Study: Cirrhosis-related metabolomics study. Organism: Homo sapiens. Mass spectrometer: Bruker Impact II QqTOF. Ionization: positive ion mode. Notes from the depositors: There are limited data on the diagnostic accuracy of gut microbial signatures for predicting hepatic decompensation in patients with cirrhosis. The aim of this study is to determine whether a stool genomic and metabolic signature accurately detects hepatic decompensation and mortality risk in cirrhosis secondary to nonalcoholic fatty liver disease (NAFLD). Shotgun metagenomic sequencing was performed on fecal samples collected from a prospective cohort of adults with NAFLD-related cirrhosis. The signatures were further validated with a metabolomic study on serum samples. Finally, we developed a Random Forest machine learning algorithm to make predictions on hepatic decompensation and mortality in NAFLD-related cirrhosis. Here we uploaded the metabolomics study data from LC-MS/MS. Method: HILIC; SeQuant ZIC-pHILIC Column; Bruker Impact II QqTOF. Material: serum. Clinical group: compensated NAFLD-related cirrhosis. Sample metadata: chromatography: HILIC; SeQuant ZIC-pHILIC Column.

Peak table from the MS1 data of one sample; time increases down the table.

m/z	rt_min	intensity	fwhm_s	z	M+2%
492.332	1.23	3.9e4	11	1	6
475.305	1.23	1.2e4	11	1	6
344.233	1.28	3.8e3	9	1	-
330.217	1.28	2.6e3	12	1	-
482.274	1.47	3.9e3	14	1	-
410.274	1.52	2.7e4	14	1	-
438.305	1.52	9.6e3	14	1	6
393.247	1.52	8.0e3	14	1	-
434.273	1.52	6.6e3	14	1	-
436.289	1.52	6.5e3	16	1	-
458.275	1.52	3.8e3	16	1	-
223.081	1.66	9.7e3	9	-	-
206.054	1.66	7.0e3	9	-	-
428.122	1.66	3.2e3	6	-	-
526.274	1.71	3.8e3	9	1	-
463.240	1.72	3.6e3	13	1	-
680.489	1.82	1.1e5	12	1	19
663.463	1.82	3.7e4	12	1	13
536.398	1.87	1.6e4	18	2	-
565.417	1.87	1.5e4	15	2	-
514.384	1.87	1.3e4	18	2	-
485.363	1.87	9.9e3	15	-	-
543.403	1.87	9.5e3	15	2	-
376.266	1.87	8.6e3	21	-	-
616.953	1.87	8.5e3	15	-	-
594.438	1.87	8.3e3	15	2	-
521.392	1.87	6.5e3	12	-	-
492.370	1.87	6.5e3	15	2	-
614.542	1.87	5.9e3	21	-	-
612.528	1.87	5.6e3	24	1	-
601.441	1.87	4.2e3	12	-	-
577.490	1.87	3.7e3	15	-	-
597.517	1.87	3.4e3	18	-	-
393.293	1.92	3.3e4	21	1	-
602.437	1.92	2.6e4	18	2	-
631.458	1.92	2.6e4	15	2	-
675.484	1.92	2.5e4	18	2	-
704.505	1.92	2.4e4	18	2	-
653.471	1.92	2.4e4	18	2	-
624.451	1.92	2.4e4	15	2	-
573.416	1.92	2.3e4	18	2	-
580.424	1.92	2.3e4	18	2	-
558.410	1.92	2.1e4	15	2	-
660.479	1.92	2.0e4	18	2	-
595.430	1.92	2.0e4	18	2	-
609.445	1.92	2.0e4	18	2	-
587.432	1.92	2.0e4	18	2	-
551.403	1.92	1.9e4	15	2	-
529.389	1.92	1.8e4	15	2	-
726.519	1.92	1.7e4	18	2	-
638.465	1.92	1.6e4	15	2	-
733.526	1.92	1.6e4	18	2	-
338.349	1.92	1.6e4	21	1	-
682.994	1.92	1.5e4	15	-	-
711.513	1.92	1.3e4	15	2	-
500.368	1.92	1.3e4	18	2	-
507.377	1.92	1.3e4	18	2	-
522.382	1.92	1.2e4	18	2	-
689.499	1.92	1.2e4	18	2	-
667.485	1.92	1.1e4	15	2	-
718.517	1.92	9.5e3	21	2	-
478.354	1.92	9.0e3	18	2	-
645.472	1.92	8.4e3	15	2	-
493.361	1.92	8.2e3	21	2	-
740.532	1.92	8.0e3	15	2	-
763.048	1.92	7.1e3	18	-	-
471.347	1.92	6.5e3	21	2	-
317.276	1.92	6.2e3	24	-	-
456.343	1.92	6.1e3	12	2	-
696.502	1.92	5.7e3	24	2	-
908.652	1.92	5.7e3	24	-	-
623.457	1.92	5.6e3	15	2	-
813.581	1.92	5.1e3	24	2	-
769.552	1.92	4.9e3	15	2	-
304.183	1.92	4.4e3	12	-	-
747.537	1.92	4.4e3	24	2	-
113.064	1.92	4.2e3	30	-	-
449.335	1.92	4.1e3	21	-	-
792.066	1.92	3.7e3	24	-	-
539.057	1.92	3.3e3	12	-	-
299.265	1.92	3.2e3	21	-	-
725.523	1.92	3.1e3	18	-	-
732.527	1.92	2.8e3	12	-	-
646.464	1.97	2.5e4	21	2	-
617.442	1.97	2.2e4	21	2	-
697.498	1.97	2.1e4	18	2	-
690.491	1.97	2.1e4	21	2	-
668.477	1.97	2.1e4	18	2	-
748.534	1.97	2.0e4	21	2	-
719.511	1.97	2.0e4	21	2	-
588.424	1.97	1.8e4	21	2	-
661.470	1.97	1.8e4	21	2	-
734.522	1.97	1.7e4	24	2	-
639.457	1.97	1.7e4	18	2	-
712.506	1.97	1.7e4	18	2	-
544.395	1.97	1.7e4	18	2	-
741.525	1.97	1.6e4	21	2	-
792.564	1.97	1.6e4	24	2	-
566.410	1.97	1.5e4	18	2	-
770.547	1.97	1.4e4	18	2	-
763.540	1.97	1.3e4	24	2	-
755.540	1.97	1.3e4	18	2	-
777.552	1.97	1.3e4	21	2	-
559.403	1.97	1.2e4	21	2	-
756.533	1.97	1.1e4	18	2	-
785.553	1.97	1.1e4	15	2	-
836.592	1.97	1.1e4	21	-	-
515.375	1.97	1.0e4	21	2	-
537.388	1.97	1.0e4	18	2	-
799.565	1.97	9.8e3	21	2	-
821.581	1.97	9.2e3	21	2	-
683.985	1.97	8.9e3	18	2	-
784.561	1.97	8.9e3	18	2	-
610.937	1.97	8.4e3	18	-	-
880.620	1.97	8.3e3	21	-	-
814.573	1.97	8.0e3	21	2	-
552.395	1.97	7.7e3	18	2	-
654.965	1.97	7.6e3	18	-	-
894.634	1.97	7.5e3	21	1	44
828.587	1.97	7.3e3	21	2	-
807.074	1.97	6.9e3	18	2	-
843.594	1.97	6.5e3	21	2	-
938.662	1.97	6.1e3	21	-	-
675.684	1.97	5.8e3	15	-	-
281.254	1.97	5.5e3	24	-	-
872.613	1.97	5.2e3	18	2	-
464.339	1.97	4.9e3	18	-	-
835.594	1.97	4.8e3	33	2	-
625.947	1.97	4.6e3	21	2	-
952.677	1.97	4.5e3	21	-	-
851.103	1.97	4.5e3	21	-	-
442.331	1.97	4.4e3	24	-	-
568.406	1.97	4.2e3	18	3	-
879.622	1.97	4.1e3	24	2	-
563.738	1.97	4.0e3	15	3	-
587.757	1.97	3.9e3	12	3	-
982.689	1.97	3.8e3	21	-	-
857.606	1.97	3.8e3	24	2	-
996.710	1.97	3.8e3	12	-	-
595.501	1.97	3.6e3	36	-	-
602.766	1.97	3.6e3	12	3	-
553.734	1.97	3.4e3	18	3	-
573.081	1.97	3.4e3	12	-	-
901.635	1.97	3.2e3	15	-	-
641.126	1.97	2.9e3	12	3	-
954.662	1.97	2.8e3	18	-	-
592.429	1.97	2.7e3	15	-	-
706.500	2.02	1.1e4	21	1	-
750.527	2.02	9.6e3	24	1	-
486.357	2.02	7.6e3	21	2	-
865.607	2.02	6.4e3	21	2	-
479.347	2.02	5.6e3	21	2	-
698.994	2.02	5.6e3	18	2	-
603.931	2.02	5.4e3	21	-	-
852.595	2.02	5.3e3	21	1	-
567.403	2.02	5.2e3	27	2	-
837.088	2.02	4.9e3	18	-	-
647.958	2.02	4.9e3	21	-	-
612.435	2.02	4.7e3	18	3	-
574.909	2.02	4.4e3	18	-	-
352.328	2.02	4.3e3	21	-	-
457.333	2.02	4.2e3	24	-	-
530.882	2.02	4.1e3	18	-	-
607.766	2.02	4.1e3	21	3	-
909.636	2.02	4.0e3	15	-	-
593.090	2.02	4.0e3	18	3	-
859.102	2.02	3.9e3	18	2	-
631.782	2.02	3.8e3	18	-	-
597.760	2.02	3.8e3	18	3	-
968.678	2.02	3.7e3	15	-	-
617.106	2.02	3.7e3	21	-	-
887.621	2.02	3.6e3	21	2	-
578.413	2.02	3.6e3	24	3	-
636.455	2.02	3.5e3	18	3	-
895.129	2.02	3.5e3	18	2	-
809.572	2.02	3.4e3	30	-	-
583.085	2.02	3.4e3	15	3	-
508.867	2.02	3.2e3	27	-	-
607.104	2.02	3.2e3	15	3	-
621.778	2.02	3.2e3	18	3	-
670.812	2.02	3.1e3	21	3	-
902.633	2.02	3.1e3	18	-	-
523.873	2.02	3.0e3	15	-	-
655.802	2.02	2.9e3	12	3	-
765.035	2.02	2.9e3	18	2	-
867.613	2.02	2.6e3	18	-	-
435.319	2.02	2.6e3	15	-	-
521.427	2.02	2.6e3	36	-	-
604.431	2.07	1.2e4	18	1	-
560.404	2.07	1.2e4	21	1	-
648.459	2.07	1.0e4	21	1	-
516.377	2.07	9.1e3	21	-	-
472.350	2.07	8.0e3	18	-	-
794.556	2.07	6.6e3	24	1	34
501.359	2.07	5.8e3	15	-	-
838.585	2.07	5.2e3	21	1	-
428.326	2.07	5.1e3	15	-	-
279.239	2.07	4.1e3	33	-	-
627.113	2.07	3.8e3	24	3	-
573.743	2.07	3.7e3	18	-	-
661.136	2.07	3.5e3	21	-	-
494.352	2.07	3.5e3	21	-	-
665.804	2.07	3.4e3	21	3	-
596.922	2.07	3.4e3	18	-	-
714.000	2.07	3.4e3	15	2	-
646.793	2.07	3.4e3	15	3	-
617.769	2.07	3.2e3	15	-	-
384.303	2.07	3.2e3	12	-	-
651.132	2.07	3.2e3	18	3	-
699.829	2.07	3.1e3	24	3	-
685.154	2.07	3.1e3	18	-	-
709.504	2.07	3.1e3	33	3	-
719.176	2.07	2.8e3	24	-	-
545.888	2.07	2.8e3	15	-	-
753.199	2.07	2.7e3	18	3	-
704.835	2.07	2.6e3	18	3	-
539.437	2.07	2.6e3	27	-	-
622.774	2.07	2.6e3	21	-	-
882.609	2.07	2.6e3	33	-	-
502.365	2.12	1.3e4	18	1	-
546.391	2.12	1.3e4	21	1	-
458.339	2.12	1.3e4	18	1	-
590.418	2.12	1.0e4	21	1	-
634.445	2.12	9.1e3	18	1	-
414.312	2.12	9.0e3	18	-	-
692.487	2.12	8.4e3	24	1	35
678.473	2.12	8.3e3	18	1	-
736.515	2.12	7.2e3	24	1	-
780.545	2.12	5.4e3	27	1	64
370.286	2.12	5.1e3	21	-	-
336.333	2.12	4.2e3	15	-	-
824.576	2.12	4.0e3	21	-	-
695.157	2.12	3.9e3	21	3	-
675.809	2.12	3.7e3	18	3	-
690.819	2.12	3.3e3	24	-	-
816.574	2.12	3.3e3	24	-	-
450.326	2.12	3.3e3	24	-	-
748.863	2.12	3.2e3	18	-	-
487.344	2.12	3.0e3	21	-	-
714.840	2.12	2.9e3	21	3	-
754.531	2.12	2.8e3	42	-	-
772.878	2.12	2.8e3	15	3	-
729.182	2.12	2.8e3	18	3	-
685.817	2.12	2.8e3	24	3	-
874.610	2.12	2.7e3	15	-	-
739.187	2.12	2.7e3	27	3	-
757.869	2.12	2.6e3	12	-	-
680.816	2.12	2.6e3	21	3	-
462.313	2.16	2.5e4	24	1	11
445.287	2.16	1.9e4	24	1	-
532.376	2.16	1.2e4	18	1	-
309.234	2.16	6.4e3	15	-	-
722.502	2.16	5.8e3	30	1	64
219.128	2.16	4.8e3	12	-	-
758.536	2.16	3.7e3	33	2	-
768.542	2.16	3.7e3	39	-	-
802.565	2.16	3.5e3	36	-	-
787.554	2.16	3.3e3	27	3	-
721.508	2.16	3.0e3	27	-	-
797.560	2.16	2.9e3	27	1	-
831.588	2.16	2.7e3	30	-	-
740.525	2.16	2.7e3	27	-	-
465.330	2.16	2.6e3	18	-	-
228.202	2.22	2.5e4	24	-	-
251.192	2.22	1.8e4	15	-	-
444.323	2.22	1.6e4	18	1	-
400.297	2.22	1.5e4	18	-	-
488.350	2.22	1.4e4	18	1	-
356.271	2.22	9.5e3	18	-	-
576.403	2.22	8.2e3	18	1	-
620.430	2.22	6.8e3	21	1	-
295.220	2.22	6.1e3	12	-	-
448.298	2.22	5.8e3	18	-	-
664.458	2.22	5.7e3	18	-	-
339.245	2.22	4.6e3	15	-	-
431.271	2.22	4.5e3	18	-	-
500.355	2.22	4.2e3	15	-	-
370.266	2.22	3.5e3	15	-	-
650.450	2.22	2.9e3	24	-	-
743.858	2.22	2.8e3	18	3	-
817.575	2.22	2.8e3	30	-	-
255.166	2.22	2.7e3	12	-	-
434.282	2.27	1.9e4	21	1	-
430.309	2.27	1.4e4	18	1	-
474.335	2.27	1.1e4	18	-	-
417.255	2.27	9.6e3	18	1	-
518.360	2.27	7.2e3	18	1	-
720.495	2.27	5.7e3	18	-	-
562.388	2.27	5.0e3	18	-	-
606.416	2.27	3.7e3	21	-	-
359.228	2.27	3.5e3	24	-	-
343.233	2.27	3.5e3	15	-	-
657.465	2.27	2.6e3	30	-	-
386.282	2.32	1.8e4	18	1	-
420.266	2.32	1.4e4	21	1	-
237.176	2.32	1.4e4	15	-	-
325.226	2.32	1.3e4	18	1	-
342.256	2.32	1.3e4	18	-	-
281.203	2.32	1.3e4	15	-	-
403.239	2.32	1.2e4	18	1	-
301.223	2.32	7.2e3	18	-	-
214.186	2.32	6.7e3	24	-	-
337.244	2.32	6.5e3	18	-	-
319.233	2.32	3.9e3	21	-	-
317.218	2.32	3.6e3	27	-	-
773.546	2.32	3.6e3	30	-	-
766.540	2.32	3.3e3	30	-	-
724.515	2.32	3.2e3	18	-	-
686.487	2.32	2.8e3	42	-	-
548.371	2.32	2.6e3	15	-	-
406.251	2.37	1.4e4	15	1	-
389.224	2.37	1.4e4	18	1	-
416.292	2.37	8.9e3	18	1	-
335.229	2.37	8.0e3	21	-	-
618.418	2.37	6.0e3	15	1	-
460.318	2.37	5.8e3	18	-	-
486.337	2.37	5.5e3	15	-	-
135.106	2.37	5.2e3	15	-	-
662.443	2.37	5.2e3	15	-	-
257.181	2.37	4.6e3	24	-	-
442.310	2.37	4.6e3	27	-	-
706.470	2.37	4.1e3	15	-	-
200.170	2.37	3.8e3	18	-	-
398.282	2.37	3.8e3	12	-	-
504.344	2.37	3.7e3	18	-	-
788.558	2.37	3.1e3	36	-	-
221.159	2.37	2.8e3	18	-	-
328.240	2.42	1.3e4	18	-	-
372.266	2.42	1.2e4	18	1	-
193.149	2.42	1.2e4	15	-	-
229.149	2.42	8.8e3	24	-	-
247.160	2.42	8.3e3	15	-	-
311.214	2.42	7.0e3	15	-	-
375.211	2.42	6.6e3	15	-	-
227.134	2.42	5.6e3	15	-	-
284.213	2.42	4.8e3	12	-	-
648.431	2.42	4.7e3	18	-	-
155.111	2.42	3.8e3	33	-	-
730.517	2.42	3.7e3	51	-	-
117.095	2.42	2.7e3	21	-	-
223.160	2.47	1.8e4	18	-	-
267.187	2.47	1.6e4	18	-	-
392.235	2.47	8.4e3	18	1	-
472.319	2.47	7.6e3	15	1	-
516.347	2.47	6.3e3	12	-	-
560.373	2.47	6.2e3	15	-	-
604.398	2.47	6.2e3	12	-	-
428.293	2.47	5.5e3	18	-	-
692.454	2.47	3.5e3	12	-	-
191.112	2.47	3.4e3	12	-	-
384.267	2.47	3.0e3	21	-	-
209.123	2.47	2.6e3	24	-	-
736.480	2.47	2.6e3	15	-	-
414.277	2.52	7.6e3	12	-	-
502.330	2.52	6.7e3	12	1	-
546.356	2.52	6.0e3	15	-	-
378.220	2.52	5.1e3	18	-	-
590.383	2.52	4.4e3	12	-	-
370.254	2.52	4.3e3	18	-	-
402.276	2.52	4.0e3	18	-	-
172.138	2.52	3.5e3	15	-	-
233.144	2.57	1.8e4	15	-	-
476.314	2.57	1.5e4	18	1	14
215.134	2.57	9.2e3	18	-	-
520.340	2.57	8.0e3	15	1	-
458.304	2.57	6.9e3	15	-	-
461.282	2.57	6.3e3	18	-	-
314.224	2.57	6.1e3	15	-	-
358.250	2.57	5.0e3	15	-	-
904.601	2.57	4.8e3	59	1	-
361.193	2.57	4.6e3	18	-	-
297.197	2.57	4.2e3	12	-	-
564.366	2.57	3.8e3	15	-	-
443.271	2.57	3.3e3	18	-	-
213.118	2.57	3.0e3	21	-	-
432.287	2.62	2.1e4	15	1	-
253.171	2.62	1.4e4	15	1	-
400.261	2.62	6.2e3	15	-	-
444.286	2.62	5.2e3	15	-	-
488.315	2.62	4.2e3	12	1	-
204.129	2.62	4.1e3	15	-	-
270.198	2.62	3.2e3	15	-	-
532.340	2.62	3.1e3	15	-	-
436.261	2.62	2.8e3	15	-	-
388.261	2.67	2.6e4	18	1	-
195.093	2.67	2.1e4	18	-	-
209.144	2.67	1.8e4	15	-	-
179.133	2.67	8.3e3	15	-	-
216.165	2.67	8.1e3	15	-	-
201.118	2.67	7.9e3	15	-	-
216.201	2.67	5.9e3	15	-	-
157.091	2.67	5.7e3	15	-	-
422.246	2.67	5.6e3	15	-	-
356.235	2.67	4.2e3	12	-	-
419.235	2.67	4.0e3	15	-	-
139.080	2.67	3.3e3	24	-	-
405.219	2.67	3.1e3	15	-	-
198.154	2.67	2.9e3	15	-	-
344.235	2.72	2.2e4	18	1	-
219.129	2.72	1.1e4	12	-	-
